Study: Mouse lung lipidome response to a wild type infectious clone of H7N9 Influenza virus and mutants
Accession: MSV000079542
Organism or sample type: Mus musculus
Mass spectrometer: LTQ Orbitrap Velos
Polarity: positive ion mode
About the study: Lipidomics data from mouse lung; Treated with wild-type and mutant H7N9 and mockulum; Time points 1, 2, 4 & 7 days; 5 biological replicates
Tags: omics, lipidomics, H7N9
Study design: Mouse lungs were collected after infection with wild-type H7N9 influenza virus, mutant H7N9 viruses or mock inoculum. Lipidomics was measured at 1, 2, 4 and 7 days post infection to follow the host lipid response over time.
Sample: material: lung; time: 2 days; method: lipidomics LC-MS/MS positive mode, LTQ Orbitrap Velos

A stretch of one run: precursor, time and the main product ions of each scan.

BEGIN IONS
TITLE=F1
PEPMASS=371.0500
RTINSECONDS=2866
129.045 16
147.017 15
161.081 3
195.064 28
203.062 3
241.250 11
259.176 48
268.283 6
268.991 5
295.032 12
310.975 9
325.354 4
326.248 4
329.021 100
329.948 5
353.018 31
354.098 4
355.099 39
END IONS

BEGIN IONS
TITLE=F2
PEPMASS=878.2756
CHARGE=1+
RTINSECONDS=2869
146.981 12
184.072 100
227.882 9
258.811 7
305.989 8
322.699 8
331.374 7
331.765 7
340.075 8
355.071 9
479.868 7
608.688 7
693.997 7
695.498 40
761.646 8
770.476 8
791.470 10
821.383 7
END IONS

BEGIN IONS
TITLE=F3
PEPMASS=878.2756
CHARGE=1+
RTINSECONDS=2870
267.002 11
281.100 21
297.044 5
341.078 11
355.046 100
371.094 30
429.109 20
445.175 31
503.172 24
519.227 11
577.174 16
593.100 7
695.601 11
791.714 5
815.122 41
819.557 54
859.718 9
860.657 14
END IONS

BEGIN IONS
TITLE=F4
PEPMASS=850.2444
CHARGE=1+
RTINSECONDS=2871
184.085 10
281.007 11
341.063 9
355.047 71
371.153 15
429.096 14
445.061 26
503.190 17
512.263 38
519.236 9
577.091 18
651.604 11
665.634 23
790.620 11
791.705 10
814.425 22
815.235 100
832.617 34
END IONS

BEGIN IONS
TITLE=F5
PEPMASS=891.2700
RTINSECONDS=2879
309.164 38
705.664 65
706.690 97
707.741 57
721.693 24
725.530 55
728.595 27
789.740 21
803.591 37
804.667 57
831.583 35
832.556 25
833.791 57
845.532 44
855.430 24
859.684 50
872.635 83
873.729 100
END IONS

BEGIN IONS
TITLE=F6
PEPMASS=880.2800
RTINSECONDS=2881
352.370 21
353.303 18
354.995 30
356.069 15
357.094 30
385.348 13
447.166 10
566.276 16
567.369 14
635.558 40
636.571 100
793.491 68
816.634 15
817.372 30
820.582 18
821.559 17
835.644 32
862.565 16
END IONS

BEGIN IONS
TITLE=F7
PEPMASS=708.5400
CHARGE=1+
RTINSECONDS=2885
124.999 3
184.072 100
185.076 26
186.077 12
END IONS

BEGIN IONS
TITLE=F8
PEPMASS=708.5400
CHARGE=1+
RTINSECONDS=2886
183.993 100
184.956 30
185.964 14
663.523 3
691.592 1
END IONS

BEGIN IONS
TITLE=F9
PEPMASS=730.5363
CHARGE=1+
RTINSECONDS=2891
183.988 100
496.375 1
546.461 1
547.547 2
669.466 1
670.460 13
671.485 14
END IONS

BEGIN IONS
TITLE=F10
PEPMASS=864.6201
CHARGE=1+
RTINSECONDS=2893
184.033 6
371.212 5
540.516 9
563.143 11
651.649 7
653.360 5
678.626 9
679.668 100
728.573 53
779.745 7
785.020 8
801.148 24
802.079 5
806.557 13
828.616 7
832.755 5
846.716 22
847.702 7
END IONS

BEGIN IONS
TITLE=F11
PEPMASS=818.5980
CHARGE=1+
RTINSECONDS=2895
184.000 22
258.166 6
450.440 3
561.607 7
631.747 3
633.614 100
634.498 4
635.540 3
707.687 2
742.603 2
755.810 2
758.666 4
759.654 11
760.618 4
786.494 3
799.834 3
800.656 14
801.575 6
END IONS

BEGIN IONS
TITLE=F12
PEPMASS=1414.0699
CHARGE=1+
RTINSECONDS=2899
706.593 62
707.590 100
708.554 57
709.295 2
720.607 7
721.600 13
722.606 9
792.690 1
831.625 1
889.704 3
890.627 7
891.693 4
1355.103 6
END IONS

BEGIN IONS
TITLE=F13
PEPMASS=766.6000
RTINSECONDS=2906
183.993 100
364.310 3
478.368 2
480.424 3
496.375 18
583.499 7
623.631 2
624.612 4
625.540 29
661.537 4
707.509 31
708.573 18
721.568 32
730.659 2
734.617 3
748.558 7
749.502 5
766.590 6
END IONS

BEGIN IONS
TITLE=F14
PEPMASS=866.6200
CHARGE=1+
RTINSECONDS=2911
184.111 12
540.652 7
613.675 4
625.740 13
681.760 100
682.826 5
725.729 4
728.559 7
779.614 5
803.507 4
806.765 10
807.598 26
808.739 30
828.669 9
830.836 9
831.903 5
834.674 6
848.711 12
END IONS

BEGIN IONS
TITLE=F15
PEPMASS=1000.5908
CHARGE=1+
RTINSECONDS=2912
235.263 23
523.650 22
524.688 20
550.080 14
582.299 18
596.670 49
618.134 21
662.529 30
724.695 34
727.077 15
800.783 30
807.191 15
817.566 15
837.768 17
886.819 14
940.815 24
941.877 36
983.062 100
END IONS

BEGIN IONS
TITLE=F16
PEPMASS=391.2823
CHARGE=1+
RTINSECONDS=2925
71.064 10
113.065 33
148.939 100
166.944 19
233.094 2
247.178 2
260.277 3
261.049 19
279.084 94
279.755 6
346.276 1
355.408 1
373.281 6
END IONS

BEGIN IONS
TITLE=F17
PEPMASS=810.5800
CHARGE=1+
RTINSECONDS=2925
98.984 1
102.054 2
104.106 1
124.999 8
127.003 1
184.072 100
185.076 26
186.077 23
187.080 4
207.997 2
END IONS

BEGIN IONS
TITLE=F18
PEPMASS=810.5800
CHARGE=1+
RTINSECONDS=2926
184.014 100
185.028 28
185.995 22
186.983 5
537.641 2
611.592 10
625.622 7
669.549 7
691.573 1
709.649 3
712.673 2
723.621 2
728.574 35
729.336 1
750.665 2
751.562 3
792.538 6
793.666 1
END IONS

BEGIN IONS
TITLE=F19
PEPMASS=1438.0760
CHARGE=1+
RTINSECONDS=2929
706.574 92
707.578 2
720.611 12
732.587 100
733.487 2
746.611 13
817.658 1
889.645 6
915.666 7
1379.158 5
END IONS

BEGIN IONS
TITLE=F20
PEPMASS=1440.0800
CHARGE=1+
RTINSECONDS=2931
706.643 65
707.613 92
708.599 50
720.594 8
721.636 14
722.650 9
732.662 57
733.643 100
734.619 64
735.405 3
746.667 9
747.659 14
748.755 9
890.738 6
891.766 4
916.755 5
917.806 4
1381.162 11
END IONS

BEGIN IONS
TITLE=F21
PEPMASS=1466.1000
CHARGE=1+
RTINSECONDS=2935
732.660 65
733.640 100
734.628 61
735.520 1
746.608 9
747.665 15
748.645 9
818.779 1
915.741 3
916.713 6
917.706 5
1407.225 6
END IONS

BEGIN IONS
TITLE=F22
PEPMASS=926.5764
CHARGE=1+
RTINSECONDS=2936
465.375 14
535.740 13
602.608 22
617.444 15
630.767 20
657.792 15
679.577 18
732.928 16
762.282 23
844.694 28
847.714 41
858.049 19
865.194 18
866.598 20
867.413 16
868.100 20
908.198 22
908.839 100
END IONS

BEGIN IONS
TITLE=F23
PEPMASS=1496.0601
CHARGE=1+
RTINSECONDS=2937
706.470 44
707.474 5
732.619 98
733.563 8
746.549 17
748.587 54
749.681 8
762.777 6
763.731 33
764.648 100
776.747 5
778.755 29
790.628 69
915.924 12
947.630 8
1130.136 43
1143.304 9
1437.261 29
END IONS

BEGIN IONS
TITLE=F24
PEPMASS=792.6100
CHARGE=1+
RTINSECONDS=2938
184.001 34
496.348 3
506.337 2
522.393 4
605.661 9
606.594 11
607.596 52
609.589 3
623.563 100
624.381 2
649.859 3
650.649 2
651.571 38
733.569 17
734.613 34
754.611 3
756.551 3
774.584 17
END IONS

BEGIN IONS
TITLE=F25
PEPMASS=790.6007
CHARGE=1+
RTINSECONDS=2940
184.099 10
605.615 71
606.659 2
649.588 23
732.628 100
733.477 2
772.711 3
END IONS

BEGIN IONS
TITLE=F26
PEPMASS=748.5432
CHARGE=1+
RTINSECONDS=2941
183.982 100
184.792 2
362.235 5
364.218 2
365.332 1
385.283 1
387.269 2
492.377 2
496.425 4
547.610 1
564.505 3
565.552 6
607.602 2
650.410 1
688.470 18
689.512 20
730.567 51
731.544 1
END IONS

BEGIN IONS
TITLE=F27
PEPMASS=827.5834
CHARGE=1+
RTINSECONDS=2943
90.041 2
145.811 3
146.981 37
167.798 3
184.072 100
185.075 11
312.736 2
367.133 3
367.711 2
385.185 3
410.940 2
612.383 2
623.500 17
636.750 3
645.481 96
674.768 3
758.076 2
769.473 11
END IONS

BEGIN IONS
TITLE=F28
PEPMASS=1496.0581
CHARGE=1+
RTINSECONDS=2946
732.654 36
733.725 15
734.656 17
746.673 12
747.724 8
748.705 16
749.715 33
750.596 18
764.606 18
765.716 19
766.657 100
792.784 11
806.617 10
1003.813 12
1131.859 41
1132.538 11
1133.199 8
1439.159 10
END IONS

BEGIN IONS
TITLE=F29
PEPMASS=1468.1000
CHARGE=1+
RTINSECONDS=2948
98.984 2
104.107 1
124.999 4
184.072 100
185.076 21
186.077 11
187.080 1
198.088 2
733.553 1
734.556 2
735.559 1
END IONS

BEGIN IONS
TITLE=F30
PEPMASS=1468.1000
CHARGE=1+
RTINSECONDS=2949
732.648 25
733.657 76
734.637 100
735.620 71
736.617 24
746.661 5
747.682 11
748.656 15
749.618 9
750.649 4
819.804 1
820.909 1
916.899 3
917.754 5
918.773 6
919.724 2
1408.219 2
1409.222 7
END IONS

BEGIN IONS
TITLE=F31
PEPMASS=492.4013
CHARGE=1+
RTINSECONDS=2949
113.866 7
124.069 6
149.022 51
165.142 6
178.910 8
184.072 100
202.051 6
231.266 8
246.027 7
254.879 6
264.159 7
348.989 8
352.330 7
393.286 8
END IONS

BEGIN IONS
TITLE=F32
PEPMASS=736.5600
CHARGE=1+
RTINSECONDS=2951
104.107 1
124.999 2
127.003 1
184.072 100
185.076 36
186.077 37
187.080 10
188.081 1
END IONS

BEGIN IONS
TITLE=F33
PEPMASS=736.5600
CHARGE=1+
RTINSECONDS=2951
184.003 100
185.016 51
186.020 51
187.000 13
187.992 2
479.325 1
677.556 3
718.669 2
END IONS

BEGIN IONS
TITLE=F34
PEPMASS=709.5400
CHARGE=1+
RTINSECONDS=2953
124.999 2
184.072 100
185.076 35
186.077 31
187.080 4
END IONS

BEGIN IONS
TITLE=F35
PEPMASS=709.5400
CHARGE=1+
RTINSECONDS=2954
183.957 100
184.944 49
185.967 44
186.953 7
499.449 1
585.503 2
650.504 2
653.303 2
664.622 2
688.066 1
691.563 2
692.500 2
END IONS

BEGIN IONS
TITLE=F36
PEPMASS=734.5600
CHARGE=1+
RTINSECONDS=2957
183.976 100
184.979 29
185.979 11
END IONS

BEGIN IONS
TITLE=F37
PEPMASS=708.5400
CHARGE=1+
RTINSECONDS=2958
124.999 3
184.072 100
185.076 26
186.077 12
END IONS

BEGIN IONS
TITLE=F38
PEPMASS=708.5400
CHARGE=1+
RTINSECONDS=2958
184.030 100
185.013 34
186.014 14
END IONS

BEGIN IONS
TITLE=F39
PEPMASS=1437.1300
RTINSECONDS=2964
522.529 2
704.693 7
705.649 64
719.602 4
732.640 100
733.797 7
734.643 3
746.603 7
789.936 1
835.704 2
856.752 2
888.744 7
915.176 6
915.788 86
916.742 10
917.777 3
1378.268 2
1419.085 2
END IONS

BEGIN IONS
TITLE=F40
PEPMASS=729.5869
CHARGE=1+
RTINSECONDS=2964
184.013 100
524.508 1
545.538 2
546.509 10
588.681 2
669.507 15
670.519 89
671.251 4
711.629 15
END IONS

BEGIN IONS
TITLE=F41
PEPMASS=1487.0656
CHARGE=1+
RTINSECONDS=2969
571.524 4
572.507 6
696.546 6
705.700 9
706.607 69
720.645 11
732.607 6
746.707 4
754.625 24
755.612 38
756.615 29
782.636 100
783.654 14
796.639 14
889.736 5
965.687 14
966.700 14
1429.082 7
END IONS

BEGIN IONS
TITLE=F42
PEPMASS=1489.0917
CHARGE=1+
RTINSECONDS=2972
706.685 13
707.691 19
708.604 11
732.599 93
746.612 13
756.615 4
757.733 7
758.641 100
772.656 15
782.651 14
783.623 30
784.619 19
797.741 4
915.733 5
941.724 6
966.712 3
967.786 3
1431.200 10
END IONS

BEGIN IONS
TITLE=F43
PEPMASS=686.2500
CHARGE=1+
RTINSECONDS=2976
118.049 43
149.044 9
184.072 100
185.076 5
221.084 5
223.062 6
285.007 5
341.016 8
342.017 5
343.016 5
355.068 9
357.069 8
359.026 13
360.027 7
361.024 12
562.482 5
579.863 5
610.602 4
END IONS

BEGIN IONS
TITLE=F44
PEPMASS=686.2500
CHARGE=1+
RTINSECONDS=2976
183.990 28
341.072 6
343.015 6
355.044 22
356.142 7
357.082 10
371.169 12
429.128 53
430.124 46
431.073 100
447.293 6
562.768 10
609.260 26
626.613 12
627.611 17
667.741 9
668.564 13
669.274 5
END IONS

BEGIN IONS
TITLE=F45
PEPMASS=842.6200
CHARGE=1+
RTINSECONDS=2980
184.033 6
478.497 1
544.367 2
655.648 7
656.652 15
657.623 100
658.410 4
701.618 1
744.672 2
745.698 1
754.613 2
782.705 4
783.657 12
784.619 61
796.739 1
824.131 3
824.793 9
825.824 3
END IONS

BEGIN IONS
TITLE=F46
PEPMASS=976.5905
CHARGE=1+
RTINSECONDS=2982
368.291 43
584.560 42
638.622 58
651.667 75
706.703 44
732.677 61
748.655 76
772.648 60
775.471 47
780.708 34
782.738 90
844.554 47
899.581 35
917.676 74
925.051 44
930.825 36
944.658 48
958.850 100
END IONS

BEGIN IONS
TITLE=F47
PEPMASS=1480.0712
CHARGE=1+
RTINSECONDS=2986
730.608 2
732.659 44
733.691 5
734.727 2
746.630 15
747.714 9
748.627 100
749.853 4
762.650 9
835.741 1
915.735 2
931.700 3
1297.204 1
1406.088 1
1421.191 12
1421.998 1
1448.013 1
1465.103 1
END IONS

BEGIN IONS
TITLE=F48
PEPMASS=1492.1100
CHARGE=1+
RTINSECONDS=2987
708.671 7
732.612 74
733.619 96
734.667 52
746.724 8
747.668 12
748.667 8
758.584 61
759.618 100
760.604 86
772.647 10
773.618 14
774.705 11
784.668 7
785.638 7
942.726 9
943.863 6
1433.167 9
END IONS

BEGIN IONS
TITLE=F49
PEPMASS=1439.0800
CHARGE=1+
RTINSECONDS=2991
705.915 6
706.600 79
707.591 79
708.381 3
720.586 11
721.591 11
732.605 84
733.605 100
734.627 7
746.623 11
747.649 14
818.733 1
889.650 4
890.676 7
915.669 9
916.663 16
917.743 11
1380.104 8
END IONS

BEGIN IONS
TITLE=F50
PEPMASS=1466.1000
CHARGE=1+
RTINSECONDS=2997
732.630 64
733.638 100
734.641 58
735.584 2
746.644 8
747.643 16
748.625 8
818.791 1
819.660 1
915.665 4
916.684 6
917.775 4
1407.057 7
END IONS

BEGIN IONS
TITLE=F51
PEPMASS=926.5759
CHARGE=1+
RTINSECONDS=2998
301.784 28
471.441 23
508.307 23
592.539 29
628.499 31
723.745 21
730.682 38
743.675 27
754.658 21
799.816 20
828.872 21
866.594 36
867.661 71
868.565 32
881.615 20
894.436 25
908.696 100
909.786 31
END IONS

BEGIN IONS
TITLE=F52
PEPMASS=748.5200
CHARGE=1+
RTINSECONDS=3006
184.023 39
184.798 2
359.358 2
361.289 21
362.309 1
364.368 1
388.302 100
390.277 7
484.296 1
496.444 2
564.680 3
565.575 3
607.559 4
623.560 1
688.538 12
689.657 10
730.604 30
731.618 1
END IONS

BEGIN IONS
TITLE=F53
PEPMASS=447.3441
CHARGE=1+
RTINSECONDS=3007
99.097 16
141.055 71
148.993 7
166.991 1
287.968 3
289.070 100
289.698 4
307.138 30
429.505 1
431.138 3
END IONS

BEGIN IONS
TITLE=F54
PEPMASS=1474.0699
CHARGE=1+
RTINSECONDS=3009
559.516 26
690.990 14
692.550 15
708.637 16
721.726 13
732.597 44
734.717 28
742.616 100
754.604 30
755.213 27
782.798 17
873.662 20
875.595 9
915.539 11
967.865 16
1310.104 17
1385.189 8
1418.144 19
END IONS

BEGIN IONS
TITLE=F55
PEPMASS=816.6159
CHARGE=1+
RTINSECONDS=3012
183.935 15
629.675 6
630.617 10
631.613 93
675.563 100
676.698 1
718.553 1
756.711 2
757.523 2
758.580 50
797.763 3
798.627 6
END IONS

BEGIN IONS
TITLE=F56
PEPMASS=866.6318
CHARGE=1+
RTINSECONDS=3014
184.009 4
526.333 4
527.432 6
538.267 4
610.603 5
628.644 4
681.619 100
682.504 7
725.636 5
754.663 4
781.651 5
784.635 7
785.797 6
806.672 12
807.633 15
808.645 36
848.620 22
849.562 7
END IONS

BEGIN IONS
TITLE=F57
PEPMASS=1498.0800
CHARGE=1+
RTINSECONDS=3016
496.391 36
716.684 24
728.696 13
732.720 100
734.742 18
748.570 22
749.610 19
758.635 17
760.846 14
766.645 90
782.631 14
844.787 10
1118.428 16
1130.882 17
1132.822 14
1228.041 18
1228.821 10
1439.162 14
END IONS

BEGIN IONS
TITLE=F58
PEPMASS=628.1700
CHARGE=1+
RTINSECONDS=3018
207.059 3
209.079 1
237.067 100
238.082 40
239.041 52
269.245 2
311.135 13
312.030 7
313.084 15
341.339 40
342.357 9
357.170 2
395.426 2
578.556 1
579.183 4
596.282 2
609.703 2
611.012 11
END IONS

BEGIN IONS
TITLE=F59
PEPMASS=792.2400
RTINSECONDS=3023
184.063 11
281.088 6
355.123 5
371.209 4
373.169 5
430.121 4
431.115 9
447.157 5
503.083 11
504.175 10
505.183 21
606.633 8
607.621 9
649.617 14
650.599 100
651.615 79
743.165 47
757.261 14
END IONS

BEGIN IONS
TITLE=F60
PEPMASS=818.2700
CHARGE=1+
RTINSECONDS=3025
184.025 5
267.043 5
281.031 40
340.953 9
355.076 23
371.099 24
429.079 59
445.196 28
503.092 100
519.194 14
632.674 7
633.650 10
676.632 29
677.686 12
740.569 13
741.209 43
755.288 29
759.681 6
END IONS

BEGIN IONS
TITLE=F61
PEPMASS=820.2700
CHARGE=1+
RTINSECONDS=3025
184.079 30
281.104 33
283.018 20
355.057 24
371.089 19
373.160 20
429.126 33
430.084 23
431.123 48
445.116 19
447.098 31
503.186 42
504.176 44
505.126 100
742.440 20
743.224 74
757.303 32
761.536 76
END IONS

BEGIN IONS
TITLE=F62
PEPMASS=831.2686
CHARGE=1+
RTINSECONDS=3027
95.085 2
135.117 1
146.981 74
184.072 30
185.075 2
203.178 2
218.861 1
339.287 8
430.847 1
476.311 1
489.232 4
625.514 15
626.517 6
647.497 100
648.502 46
770.480 1
771.491 13
772.493 6
END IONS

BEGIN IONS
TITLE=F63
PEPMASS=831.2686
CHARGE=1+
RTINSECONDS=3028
184.067 1
647.557 14
648.539 8
771.515 100
772.522 48
END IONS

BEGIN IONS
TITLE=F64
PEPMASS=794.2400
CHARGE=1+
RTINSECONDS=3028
283.068 14
357.102 12
373.183 9
431.133 20
432.200 10
433.124 10
447.185 13
503.151 6
504.339 11
505.137 32
506.129 24
507.131 37
521.180 7
523.169 6
652.668 12
653.719 12
745.108 100
759.279 35
END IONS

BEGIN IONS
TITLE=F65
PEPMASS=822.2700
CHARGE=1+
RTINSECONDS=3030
184.031 39
281.099 27
283.023 27
284.093 19
431.117 37
432.150 27
433.173 18
449.160 22
505.280 83
506.134 42
507.190 73
605.656 27
637.759 20
745.086 100
759.268 39
762.623 65
763.636 37
804.669 39
END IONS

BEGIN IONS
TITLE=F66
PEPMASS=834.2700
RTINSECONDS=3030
184.001 100
185.047 8
355.174 4
356.048 2
357.060 2
389.381 2
446.317 5
627.669 3
648.612 4
649.640 25
650.723 4
736.597 2
747.603 7
773.612 6
774.574 26
775.606 6
815.659 4
816.679 10
END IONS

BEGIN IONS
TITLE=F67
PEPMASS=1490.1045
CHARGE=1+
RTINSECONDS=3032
731.641 1
732.597 90
733.566 1
746.616 12
758.591 100
759.535 1
772.649 14
843.831 1
915.636 7
941.741 5
1431.198 4
END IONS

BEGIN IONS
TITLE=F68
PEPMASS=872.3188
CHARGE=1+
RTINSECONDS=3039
184.090 49
502.437 18
576.741 13
577.669 13
611.708 14
615.469 19
633.723 13
673.609 16
683.606 14
687.711 85
689.697 16
774.999 14
785.653 22
811.616 55
812.598 46
813.682 28
853.854 25
854.777 100
END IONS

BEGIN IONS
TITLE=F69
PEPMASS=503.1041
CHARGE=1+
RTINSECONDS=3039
124.999 5
147.064 7
149.044 100
163.014 7
167.054 18
221.083 19
239.093 9
264.267 24
265.271 4
281.050 60
299.060 79
326.964 11
341.015 12
344.975 45
359.027 18
415.034 28
443.253 11
444.257 4
END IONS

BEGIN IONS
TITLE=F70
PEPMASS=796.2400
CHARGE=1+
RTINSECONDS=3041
124.999 2
146.981 2
162.955 22
184.072 100
185.077 3
186.077 2
198.087 6
306.109 1
452.466 1
502.110 2
613.476 17
737.450 11
END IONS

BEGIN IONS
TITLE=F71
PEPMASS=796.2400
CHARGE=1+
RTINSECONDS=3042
184.007 9
431.174 3
433.160 4
505.063 2
506.180 2
507.155 6
508.162 4
509.170 5
613.608 4
654.665 7
655.642 7
736.493 6
737.535 100
738.221 3
747.089 21
761.145 8
777.594 3
778.679 3
END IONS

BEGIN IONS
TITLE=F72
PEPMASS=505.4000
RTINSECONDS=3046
221.125 11
281.069 55
282.031 41
283.083 100
341.155 10
342.039 14
343.046 10
415.040 10
417.102 70
445.453 12
446.265 8
447.330 9
460.443 24
469.533 11
487.495 43
488.482 14
489.233 12
497.149 10
END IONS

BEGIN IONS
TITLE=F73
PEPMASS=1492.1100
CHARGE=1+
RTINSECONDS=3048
732.646 58
733.627 98
734.616 72
746.729 9
747.681 14
748.726 9
758.648 71
759.638 100
760.640 65
772.642 9
773.661 15
774.675 10
916.673 6
917.777 5
941.803 4
942.700 7
943.759 4
1433.224 11
END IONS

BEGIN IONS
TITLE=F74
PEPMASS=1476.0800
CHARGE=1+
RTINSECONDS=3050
683.523 5
717.689 46
718.693 91
732.741 22
743.996 9
744.640 16
757.748 9
758.654 100
759.646 34
760.467 11
772.775 6
773.781 7
862.938 6
901.584 6
941.775 43
942.806 83
1387.746 6
1458.328 7
END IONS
